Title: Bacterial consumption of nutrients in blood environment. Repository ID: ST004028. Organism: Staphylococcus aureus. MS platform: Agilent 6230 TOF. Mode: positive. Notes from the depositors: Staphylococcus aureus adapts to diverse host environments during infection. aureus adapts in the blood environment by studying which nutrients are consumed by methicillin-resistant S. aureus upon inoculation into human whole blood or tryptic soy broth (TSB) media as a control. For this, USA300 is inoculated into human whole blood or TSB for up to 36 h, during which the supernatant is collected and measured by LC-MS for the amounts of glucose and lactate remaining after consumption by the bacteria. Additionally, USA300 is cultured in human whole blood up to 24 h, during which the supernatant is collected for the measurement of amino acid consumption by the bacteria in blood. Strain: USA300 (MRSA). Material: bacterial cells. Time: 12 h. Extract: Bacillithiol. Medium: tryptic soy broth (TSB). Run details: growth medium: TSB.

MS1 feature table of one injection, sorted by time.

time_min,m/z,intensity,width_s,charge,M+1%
2.82,304.043,7.6e3,19,-,-
2.82,412.160,6.1e3,8,-,-
2.84,529.220,1.1e4,13,1,49
2.84,431.243,6.4e3,26,-,-
2.84,166.107,5.7e3,10,-,-
2.86,479.197,1.9e4,17,1,26
2.86,323.141,1.5e4,8,-,-
2.86,70.065,5.8e3,18,-,-
2.86,227.113,5.7e3,16,-,-
2.87,218.159,1.2e4,67,-,-
2.89,346.062,1.5e4,16,-,-
2.89,323.143,1.5e4,13,-,-
2.89,149.121,1.0e4,35,-,-
2.89,444.339,9.7e3,10,-,-
2.89,307.168,5.7e3,10,-,-
2.91,713.094,3.1e4,227,-,-
2.91,565.543,1.7e4,20,1,45
2.91,382.143,1.7e4,11,-,-
2.91,1002.373,8.9e3,235,-,-
2.91,151.126,8.9e3,8,-,-
2.92,294.214,2.7e4,448,-,-
2.92,136.130,8.2e3,12,-,-
2.94,125.089,1.5e4,66,-,-
2.94,520.349,9.1e3,7,-,-
2.94,293.184,6.0e3,15,-,-
2.96,257.168,7.8e3,5,-,-
2.96,245.118,7.2e3,8,-,-
2.97,837.346,3.1e4,238,-,-
2.97,372.198,2.1e4,10,1,30
2.97,306.088,1.7e4,9,-,-
2.97,347.114,1.1e4,9,-,-
2.99,422.232,4.2e4,173,1,32
2.99,793.321,3.1e4,238,-,-
2.99,98.060,2.1e4,9,-,-
2.99,431.240,6.6e3,14,-,-
3.01,532.400,2.3e4,173,-,-
3.01,540.323,1.2e4,171,-,-
3.01,359.999,7.1e3,17,-,-
3.01,508.233,7.0e3,24,-,-
3.01,488.356,6.1e3,14,-,-
3.01,472.345,5.9e3,70,-,-
3.02,447.103,1.0e4,19,-,-
3.02,280.146,9.4e3,8,-,-
3.02,371.232,7.4e3,15,-,-
3.02,479.284,6.8e3,9,-,-
3.04,506.205,4.4e4,13,-,-
3.04,295.145,3.9e4,9,-,-
3.04,881.371,2.6e4,238,-,-
3.04,831.551,1.5e4,9,1,53
3.04,589.282,1.5e4,7,-,-
3.04,565.370,1.1e4,45,-,-
3.04,451.309,1.1e4,84,-,-
3.04,166.097,1.1e4,8,-,-
3.04,483.268,9.7e3,28,-,-
3.04,497.221,9.6e3,39,-,-
3.04,381.211,9.2e3,13,-,-
3.04,402.187,8.5e3,11,-,-
3.04,679.444,8.3e3,99,-,-
3.04,587.281,8.0e3,215,-,-
3.04,377.201,7.6e3,57,-,-
3.04,497.273,7.5e3,39,-,-
3.04,597.331,6.2e3,14,-,-
3.04,451.217,5.9e3,19,-,-
3.06,471.190,4.9e4,9,1,37
3.06,297.065,4.6e4,15,1,15
3.06,537.539,4.5e4,67,1,37
3.06,845.565,4.2e4,9,1,49
3.06,785.504,4.1e4,8,1,57
3.06,581.354,4.0e4,8,1,40
3.06,182.112,3.6e4,4,-,-
3.06,169.097,2.1e4,5,-,-
3.06,507.221,2.1e4,29,-,-
3.06,296.146,2.0e4,10,-,-
3.06,565.557,2.0e4,5,1,47
3.06,322.190,1.8e4,194,-,-
3.06,859.581,1.7e4,9,1,48
3.06,410.193,1.6e4,25,-,-
3.06,273.167,1.5e4,6,-,-
3.06,1089.421,1.2e4,236,1,70
3.06,381.221,1.1e4,8,-,-
3.06,476.326,1.0e4,65,-,-
3.06,425.208,7.8e3,49,-,-
3.06,361.163,7.7e3,9,-,-
3.06,348.209,7.4e3,4,-,-
3.06,611.632,7.4e3,77,-,-
3.06,358.221,6.2e3,11,-,-
3.06,552.356,5.9e3,6,-,-
3.06,651.410,5.9e3,18,-,-
3.06,718.474,5.9e3,7,-,-
3.06,324.201,5.9e3,16,-,-
3.06,447.173,5.8e3,9,-,-
3.06,327.213,5.8e3,26,-,-
3.06,478.215,5.6e3,12,-,-
3.07,384.354,3.0e4,141,-,-
3.07,749.297,2.3e4,238,1,50
3.07,399.246,1.8e4,88,-,-
3.07,344.232,1.5e4,107,-,-
3.07,362.248,1.4e4,12,-,-
3.07,411.190,1.3e4,81,-,-
3.07,426.218,1.2e4,180,-,-
3.07,116.066,1.1e4,61,-,-
3.07,334.218,8.4e3,8,-,-
3.07,437.269,8.2e3,11,-,-
3.07,355.234,7.9e3,19,-,-
3.07,465.259,7.9e3,25,-,-
3.07,436.234,7.7e3,48,-,-
3.07,320.203,7.2e3,8,-,-
3.07,338.163,7.0e3,8,-,-
3.07,486.285,7.0e3,66,-,-
3.07,369.106,6.9e3,6,-,-
3.07,403.214,6.9e3,29,-,-
3.07,527.856,6.6e3,8,-,-
3.07,356.296,6.6e3,37,-,-
3.07,1134.450,6.5e3,204,-,-
3.07,323.186,6.3e3,11,-,-
3.07,588.553,5.8e3,19,-,-
3.07,407.176,5.7e3,5,-,-
3.09,736.545,2.8e4,169,1,61
3.09,794.325,1.6e4,238,1,33
3.09,313.239,7.1e3,93,-,-
3.09,178.132,6.8e3,14,-,-
3.09,879.281,6.5e3,67,-,-
3.09,541.315,6.3e3,24,-,-
3.09,136.065,5.9e3,15,-,-
3.09,562.268,5.9e3,13,-,-
3.11,541.248,2.0e4,239,-,-
3.11,225.101,1.7e4,4,-,-
3.11,610.629,1.7e4,129,-,-
3.11,638.659,8.2e3,72,-,-
3.12,925.398,1.8e4,418,1,59
3.12,882.375,1.5e4,238,-,-
3.12,385.352,1.1e4,152,-,-
3.12,55.053,5.7e3,14,-,-
3.14,838.351,1.7e4,238,1,37
3.14,970.426,7.7e3,222,-,-
3.14,753.471,6.6e3,25,-,-
3.16,121.117,2.9e4,18,-,-
3.16,190.096,1.8e4,14,-,-
3.16,253.099,1.2e4,6,-,-
3.16,296.151,1.0e4,12,-,-
3.16,1046.399,9.9e3,233,-,-
3.16,768.495,7.4e3,49,-,-
3.16,298.189,5.7e3,8,-,-
3.17,366.167,1.4e4,34,-,-
3.17,715.091,1.0e4,224,-,-
3.17,1133.446,8.5e3,230,-,-
3.17,231.124,7.3e3,15,-,-
3.17,93.090,5.9e3,37,-,-
3.19,133.123,2.3e4,36,-,-
3.19,517.370,8.7e3,223,-,-
3.19,315.181,7.6e3,46,-,-
3.19,825.444,7.5e3,49,-,-
3.19,244.144,5.8e3,15,-,-
3.21,342.339,1.3e4,38,-,-
3.21,518.356,9.5e3,34,-,-
3.21,520.348,9.0e3,10,-,-
3.21,244.195,8.0e3,83,-,-
3.21,507.327,7.4e3,12,-,-
3.21,827.216,7.1e3,216,-,-
3.22,225.114,1.3e4,27,-,-
3.22,546.405,7.6e3,195,-,-
3.22,397.220,7.4e3,6,-,-
3.22,279.217,6.6e3,93,-,-
3.22,402.191,6.5e3,8,-,-
3.22,137.065,6.0e3,21,-,-
3.22,186.085,5.7e3,8,-,-
3.24,260.121,2.6e4,12,-,-
3.24,565.542,2.5e4,77,-,-
3.24,185.087,1.5e4,17,-,-
3.24,429.166,1.1e4,23,-,-
3.24,464.354,1.0e4,36,-,-
3.24,259.194,6.0e3,8,-,-
3.26,451.264,6.8e3,12,-,-
3.26,185.163,5.8e3,31,-,-
3.27,767.485,1.6e4,52,-,-
3.27,135.119,1.2e4,155,-,-
3.27,407.183,7.3e3,17,-,-
3.27,403.219,5.9e3,33,-,-
3.27,270.110,5.7e3,27,-,-
3.29,566.545,1.1e4,74,-,-
3.29,372.194,8.8e3,7,-,-
3.29,754.558,7.6e3,94,-,-
3.29,151.131,7.2e3,51,-,-
3.31,185.113,1.1e4,17,-,-
3.31,501.380,7.8e3,217,-,-
3.31,1013.448,6.9e3,222,-,-
3.31,413.221,6.3e3,14,-,-
3.31,443.176,6.0e3,9,-,-
3.31,263.188,5.8e3,13,-,-
3.31,293.185,5.8e3,27,-,-
3.31,722.504,5.7e3,131,-,-
3.32,245.131,2.2e4,12,-,-
3.32,714.096,1.1e4,223,-,-
3.32,341.261,1.0e4,26,-,-
3.32,533.400,9.0e3,95,-,-
3.32,561.406,7.9e3,174,-,-
3.32,474.318,5.6e3,7,-,-
3.34,267.113,4.6e4,10,-,-
3.34,371.236,7.2e3,7,-,-
3.34,247.100,7.1e3,13,-,-
